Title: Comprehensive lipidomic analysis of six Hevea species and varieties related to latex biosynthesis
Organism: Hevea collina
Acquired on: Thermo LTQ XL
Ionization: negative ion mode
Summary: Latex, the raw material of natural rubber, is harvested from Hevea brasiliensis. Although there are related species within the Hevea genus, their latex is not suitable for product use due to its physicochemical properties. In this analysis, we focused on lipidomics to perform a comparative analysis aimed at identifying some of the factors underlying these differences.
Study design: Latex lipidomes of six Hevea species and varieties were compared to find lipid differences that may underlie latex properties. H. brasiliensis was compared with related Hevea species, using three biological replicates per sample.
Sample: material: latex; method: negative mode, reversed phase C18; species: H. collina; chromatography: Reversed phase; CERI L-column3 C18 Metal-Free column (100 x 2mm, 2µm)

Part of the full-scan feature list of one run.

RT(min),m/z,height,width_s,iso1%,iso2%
14.26,783.5,1.1e4,11,45,-
14.36,517.1,2.2e3,17,-,-
14.46,662.5,8.2e4,17,38,11
14.46,679.5,2.5e4,14,40,-
14.46,652.4,1.7e4,14,42,-
14.46,616.5,3.8e3,12,-,-
14.46,477.2,2.5e3,17,-,-
14.83,961.6,2.1e4,11,55,-
14.83,915.6,1.7e4,11,-,-
14.83,715.2,2.9e3,43,-,-
14.83,917.6,2.7e3,16,-,-
14.83,477.2,2.0e3,31,-,-
14.90,621.4,3.4e4,14,45,-
14.90,611.4,1.8e4,14,-,-
14.90,613.4,4.7e3,14,-,-
14.97,790.2,3.1e3,86,-,-
15.02,543.1,6.6e3,196,-,-
15.06,425.1,4.3e3,11,-,-
15.08,517.1,2.8e3,26,-,-
15.14,1146.0,2.4e3,37,-,-
15.19,715.2,3.9e3,76,-,-
15.19,425.1,3.1e3,22,-,-
15.21,1262.7,2.7e3,79,-,-
15.21,1190.6,2.1e3,12,-,-
15.22,503.1,2.8e3,46,-,-
15.30,250.2,3.6e3,38,-,-
15.35,543.1,6.6e3,186,-,-
15.41,355.3,7.1e3,6,-,-
15.46,789.2,6.6e3,74,-,-
15.46,425.1,4.7e3,50,-,-
15.46,485.3,3.3e3,8,-,-
15.48,461.3,1.8e3,33,-,-
15.66,1041.6,2.3e4,12,50,23
15.69,501.1,1.3e4,203,-,-
15.80,642.1,4.0e3,13,-,-
15.80,517.1,2.6e3,35,-,-
15.93,386.9,1.7e3,22,-,-
15.97,233.2,7.6e3,38,-,-
15.97,638.2,2.3e3,15,-,-
15.99,819.5,1.7e3,15,-,-
16.01,1122.3,3.0e3,356,-,-
16.02,765.5,3.4e3,13,-,-
16.04,593.2,9.9e3,294,-,-
16.07,642.1,3.2e3,19,-,-
16.10,1270.8,3.2e3,9,-,-
16.18,685.2,3.5e3,123,-,-
16.18,881.2,3.0e3,39,-,-
16.21,425.1,4.7e3,16,-,-
16.21,369.3,3.1e3,15,-,-
16.21,486.3,1.9e3,15,-,-
16.26,638.2,1.8e3,15,-,-
16.32,544.1,1.8e3,6,-,-
16.33,759.5,4.0e3,11,-,-
16.34,748.5,5.7e3,22,-,-
16.34,485.3,3.8e3,29,-,-
16.34,775.5,3.5e3,9,-,-
16.36,723.5,4.7e3,11,-,-
16.38,758.5,7.8e3,11,-,-
16.38,712.5,6.2e3,13,46,-
16.38,749.5,2.0e3,9,-,-
16.38,806.2,2.0e3,13,-,-
16.45,791.5,1.1e4,15,57,-
16.45,1135.7,6.5e3,13,-,-
16.57,641.1,6.9e3,19,-,-
16.57,1119.7,8.4e3,12,98,-
16.57,485.3,3.5e3,22,-,-
16.63,517.1,3.3e3,81,-,-
16.69,833.5,4.6e3,12,50,-
16.71,784.6,3.9e3,7,-,-
16.85,695.5,7.4e3,17,47,-
16.85,859.5,3.1e3,8,-,-
16.85,1262.7,2.6e3,44,-,-
16.94,383.4,2.2e4,14,27,-
16.97,728.6,4.2e3,15,-,-
17.12,585.3,2.6e4,19,39,-
17.19,233.2,7.3e3,73,-,-
17.19,767.5,7.2e3,32,60,-
17.29,793.5,1.5e4,23,48,-
17.29,642.1,3.2e3,90,-,-
17.36,1254.8,2.0e4,17,74,-
17.36,961.6,1.3e4,17,59,-
17.36,1227.7,1.3e4,17,88,-
17.36,915.6,1.1e4,17,-,-
17.36,1191.8,6.9e3,23,81,-
17.50,688.5,4.4e3,12,-,-
17.58,671.5,8.4e3,15,39,-
17.75,786.6,3.6e4,18,45,13
17.75,776.5,2.0e4,18,45,-
17.75,740.6,1.7e4,18,38,-
17.75,803.6,1.6e4,18,49,-
17.75,697.5,7.6e3,15,49,-
17.82,854.6,7.4e3,18,35,-
17.82,838.5,2.6e3,15,-,-
17.94,861.5,5.1e3,23,-,-
17.94,1262.7,2.4e3,21,-,-
18.08,641.1,7.8e3,162,-,-
18.08,485.3,5.6e3,112,-,-
18.08,697.5,4.7e3,24,-,-
18.13,769.5,3.8e3,24,-,-
18.13,882.2,2.9e3,37,-,-
